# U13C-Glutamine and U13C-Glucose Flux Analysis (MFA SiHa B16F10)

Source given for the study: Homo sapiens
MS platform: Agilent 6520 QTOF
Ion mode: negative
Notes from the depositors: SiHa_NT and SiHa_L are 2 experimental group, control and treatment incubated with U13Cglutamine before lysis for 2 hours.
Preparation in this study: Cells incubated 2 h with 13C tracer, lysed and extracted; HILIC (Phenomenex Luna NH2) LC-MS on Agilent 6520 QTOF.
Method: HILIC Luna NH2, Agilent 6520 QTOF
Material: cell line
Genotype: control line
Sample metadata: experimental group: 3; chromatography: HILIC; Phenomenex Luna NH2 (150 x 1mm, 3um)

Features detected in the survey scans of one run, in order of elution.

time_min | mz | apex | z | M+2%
13.93 | 253.021 | 1.4e3 | - | -
13.93 | 711.083 | 1.3e3 | - | -
13.93 | 267.094 | 1.2e3 | - | -
13.93 | 644.038 | 1.2e3 | - | -
13.95 | 177.034 | 2.2e3 | - | -
13.95 | 746.056 | 1.7e3 | - | -
13.95 | 350.869 | 1.5e3 | - | -
13.95 | 725.076 | 1.3e3 | - | -
13.97 | 684.083 | 3.8e3 | 1 | 13
13.97 | 185.090 | 3.1e3 | - | -
13.97 | 397.019 | 2.7e3 | - | -
13.97 | 728.048 | 2.1e3 | - | -
13.97 | 291.095 | 1.6e3 | - | -
13.97 | 286.895 | 1.2e3 | - | -
13.97 | 605.998 | 1.2e3 | - | -
13.98 | 689.100 | 1.6e3 | - | -
13.98 | 546.069 | 1.1e3 | - | -
13.98 | 733.064 | 1.1e3 | - | -
13.98 | 461.284 | 1.1e3 | - | -
13.98 | 204.913 | 1.0e3 | - | -
14.00 | 270.934 | 3.6e3 | - | -
14.00 | 291.055 | 3.1e3 | - | -
14.00 | 724.075 | 2.6e3 | - | -
14.00 | 750.030 | 2.1e3 | - | -
14.00 | 251.062 | 2.0e3 | - | -
14.00 | 729.081 | 1.8e3 | 1 | -
14.02 | 706.057 | 2.9e3 | 1 | -
14.02 | 174.954 | 1.6e3 | - | -
14.02 | 751.061 | 1.3e3 | - | -
14.02 | 286.971 | 1.2e3 | - | -
14.02 | 289.066 | 1.2e3 | - | -
14.02 | 564.038 | 1.1e3 | - | -
14.02 | 202.053 | 1.0e3 | - | -
14.03 | 146.040 | 1.7e3 | - | -
14.03 | 584.017 | 1.6e3 | - | -
14.03 | 180.946 | 1.0e3 | - | -
14.05 | 255.232 | 2.3e3 | - | -
14.07 | 285.048 | 1.3e3 | - | -
14.07 | 275.105 | 1.3e3 | - | -
14.08 | 227.203 | 1.1e3 | - | -
14.10 | 462.990 | 2.4e3 | - | -
14.10 | 328.892 | 1.2e3 | - | -
14.12 | 257.045 | 1.1e3 | - | -
14.13 | 196.994 | 1.1e3 | - | -
14.15 | 164.967 | 3.3e3 | - | -
14.17 | 956.975 | 1.6e3 | - | -
14.17 | 157.123 | 1.2e3 | - | -
14.18 | 208.071 | 1.0e3 | - | -
14.20 | 134.973 | 2.9e3 | - | -
14.20 | 350.872 | 1.5e3 | - | -
14.20 | 216.922 | 1.4e3 | - | -
14.20 | 232.063 | 1.1e3 | - | -
14.22 | 177.982 | 1.2e3 | - | -
14.23 | 138.943 | 3.1e3 | - | -
14.23 | 247.046 | 1.7e3 | - | -
14.23 | 271.097 | 1.6e3 | - | -
14.25 | 124.964 | 2.7e3 | - | -
14.25 | 146.033 | 1.4e3 | - | -
14.27 | 433.294 | 1.3e3 | - | -
14.27 | 286.900 | 1.2e3 | - | -
14.28 | 162.960 | 2.5e3 | - | -
14.28 | 158.951 | 1.4e3 | - | -
14.28 | 222.929 | 1.2e3 | - | -
14.28 | 198.910 | 1.1e3 | - | -
14.33 | 177.035 | 1.7e3 | - | -
14.33 | 285.047 | 1.3e3 | - | -
14.37 | 233.924 | 1.1e3 | - | -
14.38 | 352.863 | 1.3e3 | - | -
14.38 | 350.869 | 1.2e3 | - | -
14.40 | 289.067 | 1.1e3 | - | -
14.42 | 397.017 | 1.2e3 | - | -
14.47 | 255.029 | 1.3e3 | - | -
14.47 | 286.905 | 1.2e3 | - | -
14.48 | 233.047 | 2.1e3 | - | -
14.48 | 291.097 | 1.0e3 | - | -
14.50 | 247.052 | 1.9e3 | - | -
14.52 | 216.920 | 1.8e3 | - | -
14.52 | 180.949 | 1.2e3 | - | -
14.52 | 289.062 | 1.1e3 | - | -
14.53 | 705.993 | 1.7e3 | - | -
14.55 | 441.134 | 1.6e3 | - | -
14.55 | 285.097 | 1.2e3 | - | -
14.57 | 283.263 | 1.1e3 | - | -
14.60 | 255.024 | 1.2e3 | - | -
14.63 | 247.045 | 2.3e3 | - | -
14.65 | 185.087 | 1.6e3 | - | -
14.65 | 447.277 | 1.2e3 | - | -
14.67 | 416.268 | 1.7e3 | - | -
14.67 | 270.936 | 1.3e3 | - | -
14.67 | 225.048 | 1.2e3 | - | -
14.67 | 432.259 | 1.1e3 | - | -
14.68 | 258.921 | 1.3e3 | - | -
14.72 | 118.955 | 1.3e3 | - | -
14.72 | 203.067 | 1.2e3 | - | -
14.72 | 236.924 | 1.1e3 | - | -
14.73 | 218.912 | 1.5e3 | - | -
14.73 | 178.976 | 1.2e3 | - | -
14.75 | 124.001 | 1.8e3 | - | -
14.77 | 247.047 | 2.4e3 | - | -
14.77 | 202.054 | 1.2e3 | - | -
14.77 | 322.014 | 1.1e3 | - | -
14.78 | 278.047 | 3.6e3 | - | -
14.78 | 173.103 | 1.2e3 | - | -
14.80 | 196.930 | 1.4e3 | - | -
14.82 | 221.054 | 2.0e3 | - | -
14.82 | 167.036 | 1.8e3 | - | -
14.82 | 95.963 | 1.7e3 | - | -
14.83 | 118.050 | 1.3e3 | - | -
14.87 | 78.960 | 3.0e3 | - | -
14.87 | 256.899 | 1.2e3 | - | -
14.87 | 154.062 | 1.1e3 | - | -
14.88 | 124.005 | 1.7e3 | - | -
14.88 | 152.015 | 1.1e3 | - | -
14.90 | 204.973 | 1.1e3 | - | -
14.92 | 285.097 | 1.0e3 | - | -
14.93 | 447.272 | 1.1e3 | - | -
14.93 | 325.023 | 1.1e3 | - | -
14.97 | 271.100 | 1.3e3 | - | -
14.98 | 275.107 | 1.3e3 | - | -
14.98 | 258.918 | 1.3e3 | - | -
14.98 | 173.105 | 1.1e3 | - | -
15.00 | 285.045 | 1.1e3 | - | -
15.02 | 310.892 | 1.1e3 | - | -
15.07 | 233.046 | 2.2e3 | - | -
15.10 | 162.961 | 1.3e3 | - | -
15.12 | 249.043 | 1.1e3 | - | -
15.12 | 443.129 | 1.1e3 | - | -
15.13 | 275.104 | 1.5e3 | - | -
15.13 | 352.039 | 1.4e3 | - | -
15.13 | 432.261 | 1.2e3 | - | -
15.15 | 325.023 | 1.1e3 | - | -
15.17 | 477.983 | 1.5e3 | - | -
15.18 | 511.126 | 1.8e3 | - | -
15.20 | 253.022 | 1.6e3 | - | -
15.20 | 533.107 | 1.5e3 | - | -
15.20 | 271.099 | 1.1e3 | - | -
15.23 | 283.264 | 1.4e3 | - | -
15.23 | 289.066 | 1.3e3 | - | -
15.25 | 394.004 | 3.0e3 | 1 | -
15.25 | 352.043 | 2.8e3 | - | -
15.25 | 723.070 | 1.6e3 | - | -
15.25 | 227.202 | 1.2e3 | - | -
15.27 | 263.008 | 1.7e3 | - | -
15.28 | 177.034 | 3.5e3 | - | -
15.28 | 680.109 | 3.0e3 | 1 | -
15.28 | 442.115 | 2.5e3 | - | -
15.28 | 141.063 | 1.5e3 | - | -
15.28 | 146.042 | 1.4e3 | - | -
15.28 | 717.061 | 1.4e3 | - | -
15.28 | 145.062 | 1.3e3 | - | -
15.30 | 331.070 | 2.0e3 | - | -
15.30 | 641.211 | 1.6e3 | 1 | -
15.30 | 198.086 | 1.1e3 | - | -
15.30 | 199.073 | 1.1e3 | - | -
15.32 | 695.079 | 3.2e3 | 1 | 29
15.32 | 160.008 | 2.7e3 | - | -
15.32 | 179.047 | 1.4e3 | - | -
15.32 | 345.032 | 1.3e3 | - | -
15.33 | 260.088 | 2.9e3 | - | -
15.33 | 651.115 | 2.6e3 | 1 | -
15.33 | 986.190 | 2.1e3 | 1 | 39
15.33 | 304.056 | 2.1e3 | - | -
15.33 | 167.044 | 1.8e3 | - | -
15.33 | 255.233 | 1.7e3 | - | -
15.33 | 386.016 | 1.7e3 | - | -
15.33 | 667.188 | 1.5e3 | 1 | -
15.33 | 964.207 | 1.3e3 | 1 | -
15.33 | 153.066 | 1.2e3 | - | -
15.33 | 374.022 | 1.1e3 | - | -
15.35 | 254.078 | 3.5e3 | - | -
15.35 | 238.080 | 2.2e3 | - | -
15.35 | 704.096 | 1.8e3 | - | -
15.35 | 181.061 | 1.5e3 | - | -
15.35 | 1008.172 | 1.4e3 | 1 | -
15.35 | 1030.150 | 1.3e3 | - | -
15.35 | 193.056 | 1.3e3 | - | -
15.35 | 127.052 | 1.3e3 | - | -
15.35 | 184.110 | 1.1e3 | - | -
15.37 | 477.986 | 1.5e3 | - | -
15.37 | 197.055 | 1.5e3 | - | -
15.37 | 410.052 | 1.5e3 | - | -
15.38 | 274.089 | 1.8e3 | - | -
15.38 | 155.081 | 1.7e3 | - | -
15.38 | 181.058 | 1.4e3 | - | -
15.40 | 673.097 | 2.7e3 | 1 | -
15.40 | 210.089 | 1.9e3 | - | -
15.40 | 192.069 | 1.4e3 | - | -
15.40 | 415.022 | 1.3e3 | - | -
15.42 | 346.034 | 1.6e3 | - | -
15.43 | 258.920 | 1.7e3 | - | -
15.43 | 346.032 | 1.5e3 | - | -
15.43 | 154.027 | 1.2e3 | - | -
15.45 | 409.981 | 1.8e3 | - | -
15.45 | 285.098 | 1.2e3 | - | -
15.45 | 195.042 | 1.0e3 | - | -
15.47 | 318.077 | 2.1e3 | - | -
15.47 | 242.080 | 1.9e3 | - | -
15.50 | 387.999 | 3.5e3 | - | -
15.52 | 274.084 | 1.6e3 | - | -
15.52 | 548.147 | 1.4e3 | - | -
